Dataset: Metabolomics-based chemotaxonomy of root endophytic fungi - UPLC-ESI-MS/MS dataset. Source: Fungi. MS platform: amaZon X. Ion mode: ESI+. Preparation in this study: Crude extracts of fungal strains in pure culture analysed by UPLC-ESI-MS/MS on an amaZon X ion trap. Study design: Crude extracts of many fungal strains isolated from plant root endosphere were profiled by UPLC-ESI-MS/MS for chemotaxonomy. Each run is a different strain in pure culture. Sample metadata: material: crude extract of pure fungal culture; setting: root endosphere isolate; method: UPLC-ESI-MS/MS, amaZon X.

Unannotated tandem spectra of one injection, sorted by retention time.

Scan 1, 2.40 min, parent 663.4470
264.038 | 14; 551.351 | 51; 553.204 | 13; 591.250 | 10; 607.266 | 100; 608.305 | 42; 618.980 | 9; 620.965 | 10; 638.928 | 8; 647.447 | 10

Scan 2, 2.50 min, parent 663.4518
334.035 | 8; 495.300 | 9; 511.991 | 9; 551.324 | 48; 552.288 | 18; 574.084 | 8; 607.322 | 100; 608.288 | 45; 617.985 | 10; 625.740 | 6

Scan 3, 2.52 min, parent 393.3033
149.053 | 59; 211.059 | 45; 250.897 | 33; 267.157 | 64; 267.901 | 37; 268.141 | 100; 269.151 | 96; 335.172 | 66; 347.210 | 36; 376.162 | 63

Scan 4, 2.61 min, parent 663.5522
332.243 | 13; 488.897 | 14; 525.494 | 12; 551.327 | 91; 552.355 | 31; 553.211 | 18; 607.298 | 100; 607.487 | 35; 608.305 | 40; 609.328 | 12

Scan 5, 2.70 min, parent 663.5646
336.016 | 9; 473.053 | 10; 494.711 | 10; 551.202 | 34; 552.333 | 14; 589.018 | 9; 590.423 | 9; 601.679 | 9; 607.290 | 100; 608.331 | 29

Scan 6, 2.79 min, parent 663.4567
269.079 | 15; 496.180 | 16; 551.242 | 37; 551.444 | 19; 552.310 | 21; 566.190 | 14; 599.879 | 13; 607.343 | 100; 608.300 | 38; 627.830 | 12

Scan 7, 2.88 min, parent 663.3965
334.115 | 13; 495.203 | 20; 551.279 | 66; 552.313 | 26; 607.267 | 100; 607.958 | 12; 608.377 | 32; 644.924 | 18; 646.924 | 12; 658.804 | 12

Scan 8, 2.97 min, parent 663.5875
246.116 | 9; 383.285 | 9; 536.105 | 9; 551.266 | 58; 552.276 | 24; 553.178 | 10; 599.907 | 9; 607.316 | 100; 608.223 | 34; 646.128 | 13

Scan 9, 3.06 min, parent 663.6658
481.914 | 21; 548.029 | 16; 551.274 | 81; 552.326 | 21; 600.032 | 14; 607.308 | 100; 608.273 | 50; 633.302 | 18; 645.185 | 14; 646.398 | 16

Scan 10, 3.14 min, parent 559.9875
213.866 | 47; 217.118 | 85; 487.959 | 65; 504.429 | 81; 514.028 | 73; 516.508 | 85; 518.285 | 57; 529.928 | 41; 541.897 | 100; 546.866 | 43

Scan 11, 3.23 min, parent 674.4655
244.108 | 17; 432.139 | 8; 464.212 | 9; 504.160 | 100; 505.153 | 34; 630.032 | 7; 638.345 | 6; 655.164 | 10; 657.150 | 7; 664.647 | 7

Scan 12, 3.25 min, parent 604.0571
244.044 | 78; 393.991 | 46; 407.174 | 100; 475.049 | 47; 489.177 | 55; 510.928 | 48; 557.981 | 73; 580.794 | 45; 585.067 | 50; 585.991 | 57

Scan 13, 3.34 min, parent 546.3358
454.124 | 77; 470.157 | 22; 478.123 | 25; 484.099 | 20; 496.089 | 41; 510.106 | 23; 514.101 | 94; 515.166 | 21; 528.092 | 100; 529.069 | 42

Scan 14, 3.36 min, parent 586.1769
344.159 | 100; 373.080 | 15; 402.116 | 20; 424.083 | 44; 468.219 | 19; 486.138 | 14; 496.062 | 49; 538.398 | 14; 567.156 | 28; 568.105 | 34

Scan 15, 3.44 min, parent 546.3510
465.993 | 36; 504.015 | 37; 510.058 | 53; 511.101 | 44; 514.030 | 65; 517.031 | 100; 527.150 | 47; 528.058 | 80; 529.106 | 75; 530.109 | 36

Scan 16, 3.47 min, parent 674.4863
244.075 | 16; 504.176 | 100; 505.146 | 39; 610.070 | 15; 611.957 | 14; 627.086 | 13; 655.061 | 62; 656.136 | 68; 657.064 | 25; 658.053 | 21

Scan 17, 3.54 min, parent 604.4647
227.042 | 7; 326.129 | 17; 360.184 | 11; 441.166 | 6; 461.171 | 14; 462.197 | 5; 489.175 | 100; 490.187 | 29; 491.198 | 5; 586.128 | 5

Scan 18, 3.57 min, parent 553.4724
244.083 | 100; 245.117 | 46; 343.089 | 25; 343.268 | 8; 478.048 | 8; 490.102 | 10; 518.073 | 8; 534.125 | 25; 535.170 | 15; 543.409 | 9

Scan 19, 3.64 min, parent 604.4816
326.114 | 9; 389.022 | 8; 461.150 | 8; 462.142 | 7; 489.146 | 100; 490.173 | 29; 560.084 | 7; 585.063 | 6; 586.223 | 8; 587.021 | 15

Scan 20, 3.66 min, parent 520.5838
448.237 | 17; 460.228 | 37; 466.224 | 15; 484.250 | 51; 486.163 | 26; 491.287 | 17; 501.155 | 32; 502.242 | 100; 503.094 | 43; 504.092 | 18

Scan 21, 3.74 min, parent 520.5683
340.066 | 29; 464.121 | 27; 475.207 | 33; 484.256 | 25; 486.160 | 29; 486.388 | 25; 501.100 | 57; 502.186 | 100; 503.207 | 82; 504.118 | 52

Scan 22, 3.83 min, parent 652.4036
227.128 | 4; 244.114 | 64; 245.087 | 8; 381.247 | 4; 409.226 | 10; 440.194 | 100; 441.191 | 15

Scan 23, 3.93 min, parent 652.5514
227.139 | 2; 244.101 | 74; 245.129 | 7; 295.132 | 9; 381.141 | 2; 409.232 | 11; 440.191 | 100; 441.218 | 25; 633.879 | 3; 636.169 | 2

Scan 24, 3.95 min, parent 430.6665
181.140 | 23; 267.241 | 26; 325.146 | 18; 384.286 | 25; 394.205 | 32; 398.173 | 20; 412.226 | 100; 413.059 | 28; 413.277 | 25; 414.151 | 31

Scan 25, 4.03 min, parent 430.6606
384.143 | 26; 385.225 | 41; 386.247 | 30; 396.173 | 29; 410.987 | 28; 411.150 | 28; 412.211 | 100; 413.067 | 42; 414.049 | 36; 415.223 | 28

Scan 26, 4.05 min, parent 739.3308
380.069 | 13; 382.127 | 14; 383.105 | 100; 384.059 | 12; 675.183 | 19; 676.230 | 9; 677.167 | 29; 701.124 | 11; 719.083 | 13; 720.186 | 19

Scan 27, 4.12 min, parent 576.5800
183.154 | 20; 211.156 | 30; 223.159 | 6; 251.122 | 51; 326.183 | 85; 327.189 | 18; 433.252 | 7; 439.243 | 10; 461.241 | 100; 462.247 | 26

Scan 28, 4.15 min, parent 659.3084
245.090 | 41; 246.098 | 4; 387.248 | 4; 388.138 | 4; 415.194 | 11; 489.188 | 100; 490.126 | 27; 640.097 | 9; 641.174 | 4; 642.196 | 4

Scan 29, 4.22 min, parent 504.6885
279.161 | 7; 297.176 | 8; 444.298 | 18; 445.341 | 7; 468.258 | 34; 485.178 | 8; 486.265 | 100; 487.254 | 31; 488.175 | 10; 488.389 | 10

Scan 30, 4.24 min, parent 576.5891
183.150 | 26; 184.071 | 9; 211.135 | 39; 251.152 | 60; 326.154 | 66; 327.187 | 10; 439.373 | 7; 461.236 | 100; 462.228 | 26; 558.038 | 11

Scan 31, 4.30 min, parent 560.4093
468.156 | 11; 480.145 | 21; 510.120 | 40; 511.143 | 13; 524.096 | 55; 525.116 | 20; 528.111 | 57; 529.112 | 19; 542.089 | 100; 543.085 | 33

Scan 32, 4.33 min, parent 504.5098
270.946 | 100; 272.080 | 12; 444.292 | 16; 459.171 | 36; 468.319 | 18; 470.176 | 14; 485.131 | 16; 486.272 | 65; 487.170 | 80; 488.255 | 27

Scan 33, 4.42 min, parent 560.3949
468.146 | 17; 480.163 | 14; 498.073 | 15; 510.079 | 43; 524.125 | 33; 525.083 | 17; 528.140 | 48; 541.053 | 20; 542.116 | 100; 543.126 | 64

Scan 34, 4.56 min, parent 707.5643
361.959 | 48; 367.061 | 37; 466.113 | 44; 643.059 | 59; 644.144 | 46; 645.080 | 91; 660.075 | 100; 688.111 | 51; 689.047 | 34; 690.062 | 43

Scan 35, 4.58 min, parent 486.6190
423.065 | 34; 426.259 | 35; 427.287 | 29; 428.119 | 41; 450.283 | 53; 451.171 | 29; 458.218 | 59; 467.135 | 62; 468.232 | 100; 470.226 | 66

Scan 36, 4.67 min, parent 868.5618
722.427 | 3; 723.435 | 3; 850.495 | 100; 850.739 | 7; 851.441 | 65; 852.437 | 16; 866.465 | 17

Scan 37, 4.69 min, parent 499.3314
227.075 | 27; 295.102 | 29; 318.968 | 25; 453.034 | 31; 478.075 | 35; 480.151 | 48; 481.296 | 100; 481.897 | 23; 482.142 | 52; 482.319 | 43

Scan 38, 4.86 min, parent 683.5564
339.127 | 9; 353.149 | 100; 354.134 | 23; 367.086 | 4; 636.202 | 4; 646.166 | 3; 647.192 | 3; 664.182 | 8; 665.165 | 7; 666.223 | 12

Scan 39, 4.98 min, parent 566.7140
292.064 | 13; 295.155 | 21; 512.177 | 22; 513.213 | 14; 529.674 | 12; 530.211 | 75; 531.182 | 36; 548.162 | 100; 548.567 | 19; 549.146 | 31

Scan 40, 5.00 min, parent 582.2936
289.170 | 17; 325.156 | 61; 326.156 | 21; 327.166 | 12; 546.206 | 87; 547.164 | 35; 548.167 | 12; 563.180 | 11; 564.180 | 100; 565.180 | 37

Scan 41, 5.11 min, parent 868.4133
414.283 | 31; 415.357 | 21; 527.461 | 6; 721.304 | 6; 722.425 | 100; 723.397 | 90; 724.384 | 42; 787.261 | 7; 850.401 | 15; 866.564 | 87

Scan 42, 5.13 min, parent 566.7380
512.232 | 20; 514.218 | 11; 529.135 | 11; 530.180 | 84; 531.212 | 26; 547.219 | 22; 547.649 | 13; 548.221 | 100; 548.652 | 19; 549.142 | 35

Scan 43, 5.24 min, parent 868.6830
378.303 | 3; 414.299 | 8; 415.329 | 3; 722.374 | 13; 723.355 | 8; 724.372 | 4; 850.478 | 100; 851.415 | 46; 852.442 | 8; 866.463 | 16

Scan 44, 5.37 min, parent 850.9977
365.325 | 15; 379.319 | 19; 380.295 | 26; 396.325 | 29; 398.368 | 20; 704.399 | 62; 705.365 | 52; 706.415 | 100; 707.388 | 13; 848.567 | 21

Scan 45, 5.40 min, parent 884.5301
396.249 | 10; 411.317 | 7; 429.303 | 8; 850.477 | 5; 864.116 | 6; 865.473 | 18; 866.450 | 100; 867.418 | 50; 881.463 | 12; 882.451 | 46

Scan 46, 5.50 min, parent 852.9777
380.378 | 8; 398.336 | 20; 399.331 | 20; 562.365 | 5; 633.709 | 7; 659.334 | 6; 706.382 | 78; 707.386 | 100; 708.402 | 43

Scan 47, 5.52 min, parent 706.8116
357.133 | 3; 380.351 | 5; 398.348 | 37; 398.841 | 3; 399.380 | 33; 400.386 | 3; 560.356 | 100; 561.371 | 61; 562.380 | 10; 563.211 | 3

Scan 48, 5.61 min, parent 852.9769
380.303 | 4; 398.348 | 31; 399.390 | 13; 400.387 | 4; 706.432 | 83; 707.443 | 100; 708.392 | 42

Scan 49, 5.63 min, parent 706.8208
358.128 | 5; 371.167 | 17; 398.338 | 21; 399.303 | 14; 400.319 | 5; 560.350 | 100; 561.359 | 52; 562.371 | 12; 644.117 | 6; 688.204 | 7

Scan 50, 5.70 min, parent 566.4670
234.060 | 32; 276.095 | 22; 294.102 | 100; 295.074 | 22; 310.073 | 41; 311.061 | 19; 312.112 | 17; 313.125 | 7; 530.205 | 11; 548.212 | 11

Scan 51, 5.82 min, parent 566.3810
292.099 | 3; 294.057 | 3; 464.234 | 100; 465.183 | 34; 466.229 | 5; 508.187 | 34; 509.216 | 10; 510.191 | 3; 548.211 | 6; 549.203 | 4

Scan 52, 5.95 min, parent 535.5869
236.059 | 2; 279.177 | 100; 280.177 | 16; 299.149 | 4; 438.283 | 2; 501.267 | 11; 516.215 | 3; 517.217 | 8; 518.204 | 7; 519.251 | 29

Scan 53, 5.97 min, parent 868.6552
399.420 | 6; 612.146 | 6; 706.467 | 11; 707.340 | 6; 722.388 | 14; 723.376 | 14; 836.396 | 14; 850.470 | 19; 851.477 | 13; 866.509 | 100

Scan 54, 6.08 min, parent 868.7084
413.241 | 11; 505.054 | 100; 506.075 | 18; 566.231 | 14; 612.147 | 19; 706.408 | 13; 722.391 | 12; 849.464 | 15; 850.368 | 16; 866.521 | 25

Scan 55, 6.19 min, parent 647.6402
557.273 | 20; 585.282 | 21; 601.279 | 23; 603.315 | 100; 604.294 | 35; 611.305 | 10; 619.350 | 12; 629.302 | 97; 630.253 | 34; 631.248 | 8

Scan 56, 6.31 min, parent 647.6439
557.296 | 24; 558.288 | 10; 585.283 | 21; 601.345 | 17; 603.279 | 100; 604.255 | 30; 619.276 | 16; 629.273 | 90; 630.300 | 30; 631.182 | 10

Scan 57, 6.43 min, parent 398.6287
157.112 | 100; 159.101 | 40; 171.131 | 31; 211.179 | 29; 253.157 | 52; 327.329 | 65; 328.173 | 41; 382.300 | 50; 383.268 | 87; 384.255 | 32

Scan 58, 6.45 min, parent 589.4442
181.150 | 12; 209.124 | 18; 268.134 | 12; 322.169 | 100; 322.892 | 7; 323.137 | 15; 381.198 | 24; 382.191 | 5; 393.178 | 82; 394.187 | 13

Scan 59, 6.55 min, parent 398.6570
126.132 | 75; 145.147 | 60; 157.101 | 95; 158.140 | 46; 159.138 | 100; 169.079 | 57; 253.122 | 49; 271.090 | 53; 327.304 | 67; 383.295 | 88

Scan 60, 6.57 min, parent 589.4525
181.142 | 16; 209.123 | 19; 268.135 | 9; 322.161 | 96; 323.011 | 10; 381.264 | 27; 393.188 | 100; 394.193 | 15; 570.270 | 15; 571.205 | 20
